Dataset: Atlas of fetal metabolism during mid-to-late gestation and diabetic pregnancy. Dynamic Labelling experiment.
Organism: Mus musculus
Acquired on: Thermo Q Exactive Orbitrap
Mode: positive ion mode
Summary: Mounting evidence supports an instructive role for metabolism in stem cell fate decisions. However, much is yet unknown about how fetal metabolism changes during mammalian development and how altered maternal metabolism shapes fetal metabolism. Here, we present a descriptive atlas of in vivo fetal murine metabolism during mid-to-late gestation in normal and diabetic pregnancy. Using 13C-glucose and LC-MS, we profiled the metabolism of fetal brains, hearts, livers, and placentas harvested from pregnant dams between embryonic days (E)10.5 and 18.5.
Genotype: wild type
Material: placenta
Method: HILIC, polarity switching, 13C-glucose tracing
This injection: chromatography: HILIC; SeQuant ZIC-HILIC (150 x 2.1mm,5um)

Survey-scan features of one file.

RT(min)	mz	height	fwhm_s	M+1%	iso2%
11.76	202.8852	4.3e3	72	-	-
11.76	346.8795	3.7e3	102	-	-
11.76	187.0960	3.5e3	102	-	-
11.76	378.8994	2.8e3	24	-	-
11.76	204.9124	2.7e3	17	-	-
11.76	108.0445	2.6e3	41	-	-
11.76	159.1487	2.2e3	21	-	-
11.81	143.0392	5.0e4	135	-	-
11.81	226.9035	2.0e4	113	-	-
11.81	244.9317	1.2e4	170	-	-
11.81	184.8883	9.2e3	51	-	-
11.81	318.9373	6.2e3	143	-	-
11.81	317.9956	4.6e3	113	-	-
11.81	171.1007	4.0e3	48	-	-
11.81	80.9482	3.5e3	27	-	-
11.81	356.8543	3.2e3	27	-	-
11.81	81.0451	3.1e3	72	-	-
11.81	151.0750	2.6e3	58	-	-
11.81	214.1791	2.6e3	24	-	-
11.87	224.8803	5.4e3	38	-	-
11.87	162.9065	2.7e3	52	-	-
11.87	198.1231	2.3e3	20	-	-
11.93	218.9356	4.2e3	109	-	-
11.93	316.1870	4.2e3	82	-	-
11.99	88.1124	1.9e4	31	-	-
11.99	382.8750	5.2e3	119	-	-
11.99	292.0343	4.2e3	34	-	-
11.99	130.1224	2.9e3	17	-	-
11.99	112.1190	2.6e3	41	-	-
11.99	206.0663	2.5e3	17	-	-
11.99	99.0442	2.5e3	21	-	-
11.99	78.9561	2.4e3	28	-	-
11.99	136.1117	2.3e3	37	-	-
11.99	125.0819	2.3e3	42	-	-
12.04	227.1999	3.1e3	150	-	-
12.10	170.1283	2.7e3	27	-	-
12.10	151.0498	2.5e3	24	-	-
12.10	156.0417	2.4e3	21	-	-
12.10	96.0446	2.3e3	17	-	-
12.16	487.2111	4.6e4	21	20	-
12.16	347.1409	3.9e4	24	15	-
12.16	509.1932	1.5e4	21	-	-
12.16	72.0813	7.9e3	99	-	-
12.16	531.1744	6.0e3	17	-	-
12.16	146.9251	5.0e3	307	-	-
12.16	396.9143	4.2e3	123	-	-
12.16	204.9220	3.8e3	106	-	-
12.16	160.9009	3.5e3	99	-	-
12.16	87.0444	2.8e3	38	-	-
12.21	369.1227	1.3e4	21	-	-
12.21	163.1073	4.7e3	21	-	-
12.21	391.1046	4.4e3	21	-	-
12.21	209.0593	3.6e3	132	-	-
12.21	157.1219	3.1e3	146	-	-
12.21	199.0957	2.6e3	44	-	-
12.21	128.0816	2.4e3	21	-	-
12.27	372.2146	3.3e4	24	16	-
12.27	183.1098	3.3e4	21	-	-
12.27	205.0917	2.6e4	17	-	-
12.27	98.0966	1.9e4	28	-	-
12.27	143.1175	9.1e3	24	-	-
12.27	245.0837	8.4e3	17	-	-
12.27	126.0546	4.1e3	31	-	-
12.27	360.8626	3.9e3	59	-	-
12.27	240.9175	3.4e3	103	-	-
12.27	97.0398	2.9e3	59	-	-
12.27	152.0701	2.8e3	92	-	-
12.27	152.1066	2.3e3	51	-	-
12.33	116.1069	1.3e4	28	-	-
12.33	162.1253	1.0e4	21	-	-
12.33	215.0761	6.5e3	334	-	-
12.33	421.1713	4.1e3	167	-	-
12.33	209.1533	2.2e3	17	-	-
12.39	380.8730	5.6e3	109	-	-
12.39	404.8570	4.7e3	119	-	-
12.39	76.0761	3.1e3	24	-	-
12.39	170.0807	2.8e3	24	-	-
12.39	426.8390	2.8e3	35	-	-
12.39	388.2522	2.7e3	92	-	-
12.44	250.8908	9.4e3	123	-	-
12.44	362.0216	5.8e3	113	-	-
12.44	438.8395	5.2e3	75	-	-
12.44	422.8645	5.1e3	85	-	-
12.44	357.9877	4.3e3	113	-	-
12.44	101.0792	2.5e3	17	-	-
12.50	234.9169	5.3e4	123	-	-
12.50	274.9091	3.4e4	116	-	-
12.50	340.8806	1.4e4	116	-	-
12.50	112.1088	1.1e4	37	-	-
12.50	290.8829	6.2e3	116	-	-
12.50	202.9330	5.1e3	113	-	-
12.50	378.8729	4.0e3	69	-	-
12.50	375.9356	4.0e3	79	-	-
12.50	446.8431	3.8e3	92	-	-
12.50	452.8783	3.8e3	75	-	-
12.50	378.8990	3.3e3	31	-	-
12.50	73.0652	2.4e3	45	-	-
12.56	117.1021	2.0e4	28	-	-
12.56	103.0867	6.5e3	38	-	-
12.56	335.1561	4.9e3	92	-	-
12.56	356.8542	3.8e3	31	-	-
12.56	180.9635	3.8e3	116	-	-
12.56	318.8986	3.8e3	62	-	-
12.56	273.9590	2.8e3	52	-	-
12.56	375.9011	2.7e3	65	-	-
12.62	664.7825	3.0e4	37	65	-
12.62	202.0678	4.4e3	79	-	-
12.62	710.2168	4.1e3	59	-	-
12.62	234.0883	3.5e3	85	-	-
12.62	203.0520	3.3e3	85	-	-
12.68	388.0210	6.0e4	14	12	-
12.68	286.0546	3.7e4	14	-	-
12.68	276.0702	3.5e4	14	-	-
12.68	410.0028	3.0e4	14	-	-
12.68	555.1444	2.7e4	14	-	-
12.68	258.0599	2.0e4	14	-	-
12.68	431.9847	1.8e4	14	-	-
12.68	261.1200	1.6e4	31	-	-
12.68	209.0681	1.6e4	21	-	-
12.68	194.0442	1.4e4	14	-	-
12.68	351.9357	5.0e3	72	-	-
12.68	234.0640	3.6e3	20	-	-
12.68	168.1014	2.7e3	21	-	-
12.73	206.1513	4.0e4	20	20	-
12.73	300.8837	4.5e3	110	-	-
12.73	256.9827	2.9e3	62	-	-
12.79	344.2264	3.3e3	167	-	-
12.79	300.8963	2.9e3	82	-	-
12.79	202.1066	2.9e3	34	-	-
12.84	112.0757	1.7e4	13	-	-
12.84	202.6464	5.6e3	23	-	-
12.84	236.0804	3.7e3	112	-	-
12.90	297.0397	3.4e4	30	-	-
12.90	130.0902	2.0e4	13	-	-
12.90	424.1445	7.0e3	23	-	-
12.90	183.1375	3.9e3	61	-	-
12.90	212.1636	3.6e3	142	-	-
12.90	353.0054	3.4e3	16	-	-
12.90	262.1426	3.3e3	44	-	-
12.95	527.2494	6.9e4	13	21	-
12.95	399.1548	4.7e4	20	15	-
12.95	185.0681	4.2e4	20	-	-
12.95	402.1628	3.7e4	20	18	-
12.95	207.0499	3.4e4	23	-	-
12.95	112.0757	3.3e4	16	-	-
12.95	101.1074	2.6e4	20	-	-
12.95	465.1264	2.5e4	23	-	-
12.95	184.0897	2.0e4	23	-	-
12.95	423.1807	1.7e4	23	-	-
12.95	311.0339	1.7e4	23	-	-
12.95	315.1990	1.6e4	13	-	-
12.95	385.0269	1.4e4	26	-	-
12.95	567.2415	1.4e4	17	-	-
12.95	479.1208	1.3e4	20	-	-
12.95	247.0421	1.0e4	23	-	-
12.95	505.1188	9.6e3	23	-	-
12.95	189.0809	9.4e3	17	-	-
12.95	289.0521	9.3e3	20	-	-
12.95	207.0914	9.2e3	13	-	-
12.95	212.1109	9.2e3	73	-	-
12.95	337.1807	9.0e3	17	-	-
12.95	375.1363	8.7e3	13	-	-
12.95	553.1131	8.4e3	17	-	-
12.95	333.0157	7.9e3	26	-	-
12.95	307.0498	7.8e3	23	-	-
12.95	633.2120	7.6e3	17	-	-
12.95	111.0917	7.6e3	30	-	-
12.95	273.0671	7.1e3	20	-	-
12.95	389.0107	6.3e3	17	-	-
12.95	570.2489	6.1e3	13	-	-
12.95	481.0136	5.9e3	27	-	-
12.95	215.1016	5.2e3	107	-	-
12.95	369.0542	4.3e3	17	-	-
12.95	98.9843	4.3e3	23	-	-
12.95	188.1278	4.2e3	138	-	-
12.95	85.0651	3.7e3	33	-	-
12.95	124.0868	3.7e3	166	-	-
12.95	172.1690	3.6e3	98	-	-
12.95	153.0654	3.5e3	176	-	-
12.95	173.0915	2.9e3	51	-	-
13.01	147.1073	3.6e4	13	-	-
13.01	147.1060	3.5e4	23	-	-
13.01	337.0318	2.3e4	36	-	-
13.01	212.0807	2.0e4	81	-	-
13.01	130.0819	1.5e4	13	-	-
13.01	252.0477	1.2e4	54	-	-
13.01	363.0451	1.1e4	26	-	-
13.01	152.0676	1.1e4	23	-	-
13.01	445.1629	1.0e4	51	-	-
13.01	130.0793	9.8e3	16	-	-
13.01	417.1206	6.7e3	16	-	-
13.01	229.0732	6.5e3	23	-	-
13.01	285.0681	6.3e3	23	-	-
13.01	212.1140	5.7e3	51	-	-
13.01	369.0215	5.6e3	98	-	-
13.01	571.0894	5.3e3	23	-	-
13.01	96.0639	5.1e3	679	-	-
13.01	130.1223	3.4e3	84	-	-
13.01	93.0701	3.2e3	64	-	-
13.01	199.1433	3.2e3	37	-	-
13.06	214.6462	2.2e4	23	27	-
13.06	502.9959	9.8e3	26	-	-
13.06	99.0918	5.1e3	20	-	-
13.06	94.0653	5.0e3	785	-	-
13.06	171.0993	4.8e3	23	-	-
13.06	129.0908	3.9e3	57	-	-
13.06	523.0849	3.7e3	17	-	-
13.06	249.0343	3.6e3	17	-	-
13.06	143.0699	3.5e3	30	-	-
13.12	143.0392	7.4e4	78	-	-
13.12	128.0703	2.9e4	37	-	-
13.12	403.0032	1.5e4	36	-	-
13.12	113.0902	6.9e3	100	-	-
13.12	442.9954	5.4e3	40	-	-
13.12	126.0546	4.5e3	104	-	-
13.12	289.0266	4.1e3	17	-	-
13.12	151.0496	2.8e3	27	-	-
13.17	354.9979	5.7e3	36	-	-
13.17	204.1334	4.8e3	13	-	-
13.17	124.0966	3.5e3	146	-	-
13.17	186.1847	3.2e3	17	-	-
13.17	240.1698	2.8e3	47	-	-
13.23	137.0706	3.5e3	169	-	-
13.29	335.1561	4.6e3	17	-	-
13.29	406.2008	4.0e3	14	-	-
13.29	96.0446	3.4e3	30	-	-
13.29	354.2085	3.2e3	159	-	-
13.29	81.0451	2.7e3	27	-	-
13.34	185.1278	1.6e4	24	-	-
13.34	369.2478	1.5e4	27	-	-
13.34	171.1004	2.9e3	40	-	-
13.34	132.1016	2.7e3	27	-	-
13.40	357.2480	4.5e4	27	17	-
13.40	174.1232	1.5e4	20	-	-
13.40	322.9088	5.1e3	191	-	-
13.40	421.1715	3.7e3	24	-	-
13.40	215.0155	3.3e3	40	-	-
13.46	179.1278	4.8e4	24	22	-
13.46	186.9113	2.0e4	151	-	-
13.46	260.1705	8.8e3	17	-	-
13.46	243.1569	6.2e3	17	-	-
13.46	160.9010	4.6e3	30	-	-
13.46	163.0385	3.8e3	33	-	-
13.46	445.1177	3.7e3	34	-	-
13.46	157.1219	3.5e3	20	-	-
13.46	139.0861	3.2e3	71	-	-
13.51	175.1247	4.9e4	30	-	-
13.51	175.1286	2.5e4	23	-	-
13.51	158.1647	6.0e3	77	-	-
13.51	184.9193	5.3e3	171	-	-
13.51	235.1687	5.0e3	264	-	-
13.51	292.8747	4.4e3	40	-	-
13.51	292.0342	4.3e3	33	-	-
13.51	193.1580	4.2e3	220	-	-
13.51	212.0615	4.1e3	149	-	-
13.51	213.6383	4.1e3	14	-	-
13.51	158.0881	3.7e3	20	-	-
13.51	207.9714	3.7e3	114	-	-
13.51	113.1183	3.1e3	14	-	-
13.51	141.1018	2.9e3	47	-	-
13.51	303.9018	2.9e3	24	-	-
13.51	155.0809	2.8e3	47	-	-
13.57	130.0971	7.1e4	30	-	-
13.57	219.0819	6.3e4	20	-	-
13.57	386.2050	5.6e4	23	15	-
13.57	157.1079	2.5e4	27	-	-
13.57	179.0894	2.0e4	20	-	-
13.57	219.1079	1.7e4	20	-	-
13.57	70.0648	1.5e4	23	-	-
13.57	114.1024	1.2e4	30	-	-
13.57	241.0635	8.8e3	16	-	-
13.57	259.0744	8.6e3	16	-	-
13.57	213.0739	7.5e3	13	-	-
13.57	325.0456	7.1e3	20	-	-
13.57	235.0559	6.7e3	16	-	-
13.57	253.0952	6.0e3	20	-	-
13.57	221.0163	4.8e3	33	-	-
13.57	388.2522	4.7e3	53	-	-
13.57	209.0592	3.5e3	37	-	-
13.62	175.0949	7.6e3	20	-	-
13.62	290.8828	6.4e3	131	-	-
13.62	140.9586	6.4e3	53	-	-
13.62	175.1339	5.8e3	20	-	-
13.62	180.9034	5.4e3	165	-	-
13.62	187.1071	4.9e3	171	-	-
13.62	99.0442	3.6e3	30	-	-
13.62	356.8537	3.4e3	70	-	-
13.62	250.9990	3.1e3	37	-	-
13.62	133.1008	3.0e3	33	-	-
13.68	226.9035	1.3e4	161	-	-
13.68	304.8982	1.0e4	218	-	-
13.68	264.8881	4.2e3	138	-	-
13.68	158.0959	3.9e3	226	-	-
13.73	104.1030	7.5e4	23	-	-
13.73	104.1007	1.3e4	30	-	-
13.73	129.9566	5.4e3	148	-	-
13.73	182.0840	4.8e3	20	-	-
13.73	288.2266	4.4e3	16	-	-
13.73	246.9208	3.9e3	117	-	-
13.73	332.1839	3.2e3	210	-	-
13.73	299.2566	2.9e3	23	-	-
13.78	112.0870	7.2e4	91	-	-
13.78	104.1187	1.9e4	23	-	-
13.78	104.0963	1.7e4	24	-	-
13.78	98.9843	3.2e3	34	-	-
13.78	426.8381	2.5e3	27	-	-
13.84	380.8724	6.3e3	131	-	-
13.84	710.0738	5.6e3	142	-	-
13.84	202.8851	4.5e3	64	-	-
13.84	131.0812	4.2e3	201	-	-
13.84	370.1843	3.8e3	91	-	-
13.84	297.9242	3.2e3	24	-	-
13.84	187.0960	3.0e3	67	-	-
13.84	156.1096	2.6e3	33	-	-
13.90	104.0949	1.9e4	20	-	-
13.90	296.0504	1.1e4	201	-	-
13.90	104.0986	8.4e3	27	-	-
13.90	382.8749	7.4e3	135	-	-
13.90	362.0215	6.6e3	128	-	-
13.90	445.1178	4.2e3	342	-	-
13.90	103.0867	4.0e3	267	-	-
13.90	280.0954	3.9e3	260	-	-
13.95	104.1121	4.0e4	24	-	-
13.95	109.1012	2.7e4	916	-	-
13.95	104.1132	2.6e4	24	-	-
13.95	151.6250	9.7e3	24	-	-
13.95	250.8909	9.4e3	171	-	-
13.95	404.8569	5.6e3	117	-	-
13.95	357.9877	5.2e3	158	-	-
13.95	326.8798	4.5e3	128	-	-
13.95	369.0215	4.1e3	41	-	-
13.95	160.9009	4.1e3	151	-	-
13.95	279.0998	3.7e3	110	-	-
13.95	332.8669	3.7e3	67	-	-
13.95	132.1016	3.4e3	30	-	-
13.95	446.8427	3.4e3	34	-	-
13.95	422.8368	2.8e3	41	-	-
14.01	452.3196	4.0e3	80	-	-
14.01	575.2622	3.4e3	14	-	-
14.07	340.8806	1.2e4	134	-	-
14.07	460.8210	7.1e3	457	-	-
14.07	396.9143	6.1e3	195	-	-
14.07	303.9017	3.5e3	24	-	-
14.12	274.9091	2.9e4	158	-	-
14.12	278.9019	5.7e3	215	-	-
14.12	316.1869	5.2e3	313	-	-
14.12	218.9356	4.6e3	297	-	-
14.12	266.8957	4.3e3	138	-	-
14.12	322.8781	2.7e3	17	-	-
14.12	193.1426	2.7e3	64	-	-
14.18	454.8673	4.2e3	27	-	-
14.18	243.9357	3.4e3	158	-	-
14.18	120.0554	3.3e3	88	-	-
14.18	78.9560	2.7e3	27	-	-
14.23	183.1376	3.1e3	34	-	-
14.29	184.8883	3.8e3	231	-	-
14.29	265.9173	3.1e3	50	-	-
14.29	81.0451	2.5e3	30	-	-
14.35	404.1733	9.7e3	37	-	-
14.35	300.8837	4.8e3	148	-	-
14.35	194.1364	3.4e3	20	-	-
14.35	476.8495	3.2e3	30	-	-
14.35	250.9991	3.1e3	47	-	-
14.41	123.5941	8.7e3	20	-	-
14.41	268.1619	7.1e3	24	-	-
14.41	247.1776	6.3e3	24	-	-
14.41	234.1845	5.1e3	447	-	-
14.41	290.1698	4.6e3	17	-	-
14.41	314.1779	3.1e3	37	-	-
14.41	73.0645	2.7e3	24	-	-
14.41	200.1277	2.5e3	37	-	-
14.41	208.9382	2.5e3	30	-	-
14.41	151.0498	2.4e3	74	-	-
14.46	120.0234	5.9e4	131	-	-
14.46	112.1161	8.5e3	214	-	-
14.46	171.1001	3.4e3	135	-	-
14.46	191.1635	3.0e3	51	-	-
14.46	130.1224	2.7e3	57	-	-
14.46	318.8988	2.6e3	30	-	-
14.52	144.1127	8.9e4	24	6	-
14.52	190.1312	4.8e4	24	-	-
14.52	168.9455	3.1e4	221	-	-
14.52	211.1160	2.9e4	24	9	-
14.52	172.1075	2.7e4	24	-	-
14.52	400.2210	2.3e4	30	-	-
14.52	233.0974	1.0e4	24	-	-
14.52	234.1327	8.9e3	44	-	-
14.52	126.1023	7.8e3	37	-	-
14.52	233.1234	7.4e3	20	-	-
14.52	366.8709	4.0e3	264	-	-
14.52	212.0743	3.7e3	118	-	-
14.52	294.2049	3.3e3	50	-	-
14.52	111.0917	3.2e3	237	-	-
14.52	197.1165	3.1e3	67	-	-
14.52	112.1174	3.1e3	27	-	-
14.52	110.1045	3.1e3	155	-	-
14.57	233.1486	1.4e4	27	-	-
14.57	252.0241	1.3e4	175	-	-
14.57	244.9317	1.1e4	307	-	-
14.57	265.1105	9.6e3	40	-	-
